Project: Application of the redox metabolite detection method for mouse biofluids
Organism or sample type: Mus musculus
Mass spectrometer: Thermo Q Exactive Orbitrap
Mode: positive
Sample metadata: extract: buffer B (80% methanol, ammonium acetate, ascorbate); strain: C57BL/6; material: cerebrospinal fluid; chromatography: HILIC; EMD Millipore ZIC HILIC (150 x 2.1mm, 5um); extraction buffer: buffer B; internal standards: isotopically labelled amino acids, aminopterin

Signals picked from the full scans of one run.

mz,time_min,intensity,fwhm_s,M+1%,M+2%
128.953,14.39,8.3e5,11,-,-
74.098,14.49,6.1e4,15,-,-
114.091,14.56,4.6e5,29,-,-
139.018,14.61,1.2e5,36,-,-
74.096,14.69,4.1e6,32,-,-
176.122,14.69,1.5e5,27,-,-
128.953,14.71,8.9e5,24,-,-
185.127,14.81,3.5e6,26,-,-
175.119,14.81,2.4e6,27,-,-
184.124,14.81,1.8e5,24,-,-
139.018,14.86,1.1e5,8,-,-
74.096,15.01,3.3e6,9,-,-
139.018,15.04,1.1e5,11,-,-
114.091,15.07,4.6e5,18,-,-
102.128,15.14,1.4e5,101,-,-
128.953,15.29,8.1e5,17,2,-
74.096,15.37,3.4e6,24,-,-
139.123,15.37,3.3e5,50,-,-
139.018,15.44,1.2e5,23,-,-
114.091,15.47,4.4e5,9,-,-
139.123,15.62,3.5e5,9,-,-
136.950,15.69,1.1e5,237,-,-
139.018,15.82,1.2e5,24,-,-
114.091,15.84,4.7e5,32,-,-
128.953,15.87,7.7e5,20,-,-
139.018,15.92,1.1e5,8,-,-
74.096,16.00,2.5e6,9,-,-
74.096,16.10,3.5e6,50,-,-
128.953,16.22,7.3e5,9,-,-
139.018,16.25,1.0e5,6,-,-
114.091,16.32,4.7e5,45,-,-
139.018,16.40,1.1e5,9,-,-
139.123,16.42,4.0e5,17,-,-
143.040,16.45,2.1e5,133,-,-
139.018,16.60,1.0e5,14,-,-
111.092,16.62,1.3e5,101,12,-
139.123,16.65,5.1e5,11,-,-
139.018,16.75,8.1e4,6,-,-
114.091,16.78,4.5e5,11,-,-
139.018,16.90,1.1e5,14,-,-
74.096,16.95,3.7e6,12,5,-
139.123,16.95,5.0e5,38,-,-
339.263,16.95,1.7e5,63,-,-
114.091,17.20,4.8e5,27,-,-
257.967,17.20,7.2e4,184,-,-
139.018,17.23,1.0e5,20,-,-
74.096,17.40,2.7e6,12,-,-
274.994,17.40,9.7e4,201,-,-
114.091,17.43,5.1e5,9,-,-
135.102,17.43,4.4e5,334,-,-
139.018,17.43,9.4e4,14,-,-
128.953,17.45,6.4e5,8,-,-
74.096,17.53,2.6e6,26,-,-
139.123,17.55,5.5e5,26,-,-
128.953,17.63,6.0e5,9,-,-
284.196,17.76,9.5e4,177,-,-
213.098,17.76,8.0e4,193,-,-
114.091,17.81,4.9e5,11,-,-
139.018,17.91,9.0e4,9,-,-
375.937,18.01,6.2e4,222,-,-
351.937,18.03,1.0e5,210,-,-
114.091,18.06,4.8e5,12,-,-
74.097,18.08,2.0e6,12,-,-
128.953,18.13,6.9e5,26,-,-
74.096,18.23,2.5e6,23,-,-
114.091,18.23,4.6e5,9,-,-
143.040,18.26,3.2e5,149,-,-
233.967,18.26,9.9e4,158,-,-
128.953,18.31,7.0e5,8,-,-
139.018,18.31,8.6e4,27,-,-
198.001,18.33,1.7e5,216,-,-
374.903,18.36,1.5e5,241,-,-
114.091,18.38,5.0e5,9,-,-
174.001,18.38,7.7e4,151,-,-
273.960,18.41,1.1e5,130,-,-
128.953,18.51,8.7e5,8,-,-
74.096,18.59,2.3e6,8,-,-
128.953,18.61,9.9e5,6,-,-
274.944,18.64,1.2e5,189,-,-
297.960,18.64,1.1e5,216,-,-
197.017,18.66,1.4e5,170,-,-
114.091,18.69,4.9e5,20,-,-
139.018,18.76,7.6e4,6,-,-
128.953,18.79,1.1e6,11,-,-
74.096,18.81,2.5e6,8,-,-
113.107,18.81,3.3e5,213,-,-
111.092,18.81,1.8e5,207,-,-
219.983,18.81,8.2e4,133,-,-
139.018,18.84,7.4e4,21,-,-
296.925,18.89,1.9e5,148,-,-
128.953,19.01,1.6e6,14,-,-
139.123,19.04,4.3e5,8,-,-
128.953,19.11,3.0e6,6,-,-
202.921,19.11,2.4e5,68,-,-
218.949,19.11,1.4e5,60,-,-
268.893,19.11,1.2e5,36,-,-
186.944,19.11,9.9e4,72,17,16
362.897,19.14,9.4e4,56,-,-
292.908,19.14,5.9e4,23,-,-
242.914,19.16,7.2e4,30,-,-
